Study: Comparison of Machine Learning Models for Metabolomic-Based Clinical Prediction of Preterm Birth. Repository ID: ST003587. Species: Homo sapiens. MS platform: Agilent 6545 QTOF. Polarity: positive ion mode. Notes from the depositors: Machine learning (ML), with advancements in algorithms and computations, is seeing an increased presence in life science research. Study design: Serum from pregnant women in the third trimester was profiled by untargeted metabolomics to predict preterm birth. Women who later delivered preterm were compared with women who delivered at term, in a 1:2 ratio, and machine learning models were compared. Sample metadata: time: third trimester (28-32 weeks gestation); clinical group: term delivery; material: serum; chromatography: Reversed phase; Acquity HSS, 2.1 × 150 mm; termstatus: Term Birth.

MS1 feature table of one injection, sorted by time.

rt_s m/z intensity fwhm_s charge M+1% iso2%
352 360.057 6.7e2 4 - - -
352 295.114 6.3e2 4 - - -
352 229.075 5.0e2 4 - - -
352 253.104 3.1e2 4 - - -
352 140.068 3.8e2 11 - - -
352 219.099 4.7e2 8 - - -
352 194.088 4.5e2 3 - - -
352 351.134 4.3e2 3 - - -
353 203.065 8.6e2 4 - - -
353 119.542 4.9e2 2 - - -
353 241.104 4.3e2 8 - - -
353 375.234 9.6e2 8 - - -
353 581.349 9.1e2 8 - - -
353 141.091 4.1e2 3 - - -
353 283.151 9.1e2 4 - - -
353 174.185 3.6e2 3 - - -
353 356.881 3.0e2 3 - - -
354 265.104 5.1e2 3 - - -
354 259.151 8.4e2 3 - - -
354 329.193 5.7e2 6 - - -
355 221.115 1.7e3 4 - - -
355 285.130 4.5e2 3 - - -
355 305.136 3.3e2 2 - - -
356 229.140 1.5e3 4 - - -
356 299.145 4.4e2 9 - - -
356 146.980 3.1e2 7 - - -
356 70.991 3.1e2 4 - - -
357 279.156 4.7e2 13 - - -
357 343.171 4.4e2 6 - - -
357 419.260 1.5e3 9 1 23 -
357 625.375 5.0e2 8 - - -
357 293.135 4.4e2 13 - - -
357 149.060 1.0e3 3 - - -
357 105.033 4.4e2 3 - - -
358 211.095 4.2e2 7 - - -
358 152.016 4.3e2 3 - - -
358 237.146 3.1e2 5 - - -
359 195.099 1.5e3 4 - - -
359 139.112 6.8e2 3 - - -
359 289.140 5.6e2 4 - - -
359 157.122 3.9e2 2 - - -
359 262.141 3.7e2 2 - - -
359 326.192 3.2e2 3 - - -
360 144.138 6.5e2 4 - - -
360 333.144 4.5e2 3 - - -
360 209.078 3.9e2 2 - - -
360 243.156 9.5e2 6 - - -
360 217.082 3.8e2 5 - - -
360 337.125 7.3e2 6 - - -
361 283.114 6.2e2 8 - - -
362 277.921 3.2e2 2 - - -
362 295.151 9.8e2 5 - - -
362 149.024 4.8e2 3 - - -
362 279.121 3.0e2 3 - - -
363 341.156 5.9e2 8 - - -
363 219.098 3.7e2 9 - - -
363 346.195 3.2e2 5 - - -
363 463.286 1.7e3 9 - - -
363 271.150 1.5e3 4 - - -
363 181.123 3.1e2 3 - - -
364 295.189 1.4e3 3 - - -
364 464.289 4.2e2 7 - - -
364 352.172 3.8e2 3 - - -
364 261.108 4.8e2 8 - - -
364 167.107 4.1e2 2 - - -
365 163.568 9.2e2 5 - - -
365 111.081 6.3e2 3 - - -
365 368.209 4.1e2 7 - - -
365 313.161 4.0e2 3 - - -
365 235.130 1.1e3 7 - - -
365 327.140 7.5e2 4 - - -
365 291.117 1.0e3 5 - - -
365 247.153 8.2e2 5 - - -
365 223.094 7.0e2 8 - - -
365 285.100 5.1e2 3 - - -
365 208.102 4.4e2 4 - - -
365 257.135 3.8e2 2 - - -
366 143.054 6.3e2 3 - - -
366 237.146 3.7e2 10 - - -
366 230.146 4.2e2 3 - - -
367 251.125 6.3e2 32 - - -
367 315.156 6.2e2 5 - - -
367 317.192 3.9e2 2 - - -
367 172.133 3.1e2 2 - - -
367 239.088 9.2e2 4 - - -
368 178.086 4.0e2 2 - - -
368 287.147 3.0e2 2 - - -
368 507.312 1.5e3 9 - - -
368 145.035 3.7e2 18 - - -
368 263.125 3.6e2 9 - - -
368 255.119 5.2e2 9 - - -
368 192.100 4.6e2 3 - - -
369 287.182 6.4e2 6 - - -
369 164.107 5.1e2 3 - - -
369 339.177 5.0e2 7 - - -
369 141.554 8.6e2 4 - - -
369 295.114 7.5e2 6 - - -
369 185.117 6.3e2 6 - - -
369 508.316 3.8e2 8 - - -
370 103.955 3.3e2 4 - - -
370 239.125 4.2e2 6 - - -
370 293.136 3.1e2 4 - - -
370 115.963 3.0e2 7 - - -
371 208.095 6.1e2 4 - - -
371 233.076 6.0e2 4 - - -
371 551.338 1.3e3 9 - - -
371 134.547 5.2e2 3 - - -
371 125.096 3.8e2 2 - - -
372 265.140 8.1e2 9 - - -
372 211.094 1.4e3 3 - - -
372 325.161 5.6e2 10 - - -
372 147.081 3.7e2 2 - - -
372 122.097 3.1e2 3 - - -
372 552.342 3.8e2 6 - - -
373 110.009 3.5e2 9 - - -
374 104.008 4.5e2 37 - - -
374 241.140 4.3e2 7 - - -
374 233.114 6.4e2 11 - - -
374 167.013 3.1e2 8 - - -
375 305.135 4.0e2 5 - - -
375 70.991 3.4e2 2 - - -
375 302.232 4.3e2 3 - - -
375 283.151 3.6e2 12 - - -
375 236.128 3.1e2 3 - - -
376 237.109 1.3e3 4 - - -
376 103.955 3.0e2 2 - - -
376 180.048 8.4e2 4 - - -
376 341.193 3.3e2 2 - - -
376 595.364 1.1e3 9 - - -
377 260.125 3.2e2 2 - - -
377 356.881 3.2e2 10 - - -
377 271.148 3.0e2 2 - - -
377 205.084 1.5e3 4 - - -
377 299.145 3.0e2 3 - - -
378 264.157 4.1e2 2 - - -
378 355.171 3.5e2 3 - - -
378 146.980 3.2e2 2 - - -
379 267.119 1.7e3 4 - - -
379 255.119 1.2e3 4 - - -
379 303.119 1.3e3 4 - - -
379 239.125 5.7e2 5 - - -
379 105.033 5.5e2 3 - - -
379 149.059 4.0e2 4 - - -
379 291.119 3.7e2 4 - - -
379 184.003 3.2e2 2 - - -
379 243.156 6.3e2 4 - - -
379 242.175 4.5e2 3 - - -
379 115.962 4.0e2 3 - - -
379 179.104 3.1e2 5 - - -
380 639.390 9.0e2 7 - - -
380 223.094 8.2e2 4 - - -
380 241.104 4.1e2 4 - - -
380 285.166 4.0e2 4 - - -
380 70.991 3.0e2 3 - - -
380 127.112 3.0e2 2 - - -
380 341.156 1.6e3 4 - - -
380 247.093 7.6e2 4 - - -
380 499.249 4.7e2 4 - - -
380 126.549 3.8e2 2 - - -
380 133.065 3.6e2 2 - - -
381 261.109 1.5e3 3 - - -
381 223.130 3.7e2 6 - - -
381 214.917 3.1e2 8 - - -
381 339.177 6.6e2 5 - - -
381 683.416 4.0e2 8 - - -
381 263.125 3.5e2 4 - - -
381 195.099 3.1e2 3 - - -
381 363.215 3.9e2 3 - - -
382 311.145 3.4e2 8 - - -
382 98.962 3.0e2 3 - - -
382 209.115 1.8e3 3 - - -
382 353.202 6.0e2 9 - - -
382 90.008 3.1e2 6 - - -
383 323.145 5.3e2 19 - - -
383 200.164 3.4e2 6 - - -
383 299.146 7.1e2 4 - - -
383 279.156 6.3e2 8 - - -
383 212.165 3.8e2 2 - - -
383 252.157 1.4e3 3 - - -
383 235.094 1.0e3 4 - - -
384 375.216 6.0e2 8 - - -
384 279.120 3.2e2 4 - - -
384 325.161 3.0e2 7 - - -
385 285.130 3.6e2 5 - - -
385 115.963 3.3e2 5 - - -
386 252.123 1.1e3 4 - - -
386 329.156 4.4e2 7 - - -
386 224.127 3.1e2 1 - - -
386 214.918 3.2e2 7 - - -
387 134.097 1.8e3 3 - - -
387 293.135 8.7e2 7 - - -
387 397.229 5.5e2 8 - - -
387 122.097 9.7e2 5 - - -
387 195.099 6.7e2 3 - - -
387 389.249 6.2e2 6 - - -
388 243.157 1.4e3 4 - - -
388 356.881 4.3e2 32 - - -
388 145.035 3.3e2 7 - - -
388 249.109 4.2e2 10 - - -
388 309.130 3.8e2 4 - - -
